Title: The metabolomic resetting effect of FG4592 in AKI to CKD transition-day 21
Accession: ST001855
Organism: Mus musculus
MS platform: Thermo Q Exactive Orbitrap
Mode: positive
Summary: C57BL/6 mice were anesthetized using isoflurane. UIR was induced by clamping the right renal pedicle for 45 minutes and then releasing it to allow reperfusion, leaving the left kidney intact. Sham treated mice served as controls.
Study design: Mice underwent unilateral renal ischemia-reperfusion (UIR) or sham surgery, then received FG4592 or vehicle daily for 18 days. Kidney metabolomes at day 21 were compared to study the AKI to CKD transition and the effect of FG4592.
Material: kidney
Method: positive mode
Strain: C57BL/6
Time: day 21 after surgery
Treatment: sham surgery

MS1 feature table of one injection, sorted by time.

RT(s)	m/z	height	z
31	109.0	4.7e6	-
31	145.0	2.5e6	-
31	94.0	2.0e6	-
31	97.5	1.4e6	-
31	313.3	1.0e6	-
31	352.4	8.8e5	-
31	204.0	4.1e5	-
31	135.1	3.9e5	-
32	116.0	1.5e6	-
32	187.0	4.2e5	-
33	172.0	4.2e6	1
33	112.0	2.8e6	-
33	129.1	2.8e6	-
33	140.0	2.7e6	1
33	205.1	2.7e6	1
33	144.1	2.6e6	-
33	157.0	2.5e6	1
33	173.0	1.4e6	-
33	153.0	1.1e6	-
33	196.0	1.1e6	1
33	159.0	1.0e6	-
33	99.1	6.5e5	-
33	125.1	6.4e5	-
33	152.1	5.6e5	-
33	143.0	4.8e5	-
33	214.0	4.6e5	-
33	175.0	4.5e5	-
33	186.1	3.5e5	-
33	139.1	3.2e5	-
33	235.0	3.1e5	-
33	109.1	2.6e5	-
35	200.0	4.6e6	-
35	159.0	4.6e6	-
35	128.1	3.8e6	-
35	113.0	3.5e6	1
35	144.1	2.5e6	-
35	115.0	2.5e6	1
35	116.1	2.2e6	-
35	90.1	1.8e6	-
35	144.1	1.6e6	-
35	136.1	1.6e6	-
35	166.1	1.5e6	1
35	138.1	9.7e5	-
35	98.1	6.9e5	-
35	228.0	6.9e5	-
35	113.0	6.1e5	-
35	146.1	5.9e5	-
35	154.1	5.7e5	-
35	223.1	4.9e5	-
35	122.1	3.5e5	-
35	180.1	3.4e5	-
35	204.1	2.8e5	-
35	214.0	2.8e5	-
35	194.1	2.6e5	-
36	172.0	3.1e6	1
36	90.1	8.9e5	-
36	173.0	8.8e5	1
36	138.1	8.1e5	-
36	99.0	5.1e5	-
36	88.1	4.8e5	-
36	99.0	4.6e5	-
36	136.0	4.5e5	-
36	139.0	4.2e5	-
36	183.1	3.4e5	-
36	167.1	3.2e5	-
36	182.1	2.6e5	-
36	195.1	2.5e5	-
36	181.1	2.5e5	-
38	115.0	2.6e6	-
38	114.1	9.4e5	-
38	194.1	7.6e5	1
38	112.1	7.5e5	-
38	217.2	3.4e5	-
38	221.1	3.3e5	-
38	164.1	2.7e5	-
38	180.1	2.5e5	-
39	132.1	2.7e6	1
39	144.1	1.7e6	-
39	144.1	1.6e6	-
39	130.1	1.3e6	-
39	132.1	1.1e6	-
39	86.1	9.4e5	-
39	167.1	7.8e5	-
39	160.0	6.6e5	-
39	140.1	5.8e5	-
39	128.0	5.2e5	-
39	224.1	4.2e5	-
39	112.0	3.8e5	-
39	96.0	3.8e5	-
39	187.1	2.7e5	-
39	126.0	2.5e5	-
40	171.1	2.5e6	1
40	137.0	2.1e6	1
40	151.1	2.0e6	-
40	123.1	1.1e6	-
40	114.1	1.0e6	-
40	120.1	7.0e5	-
40	125.1	4.8e5	-
40	146.1	4.5e5	-
40	140.0	4.2e5	-
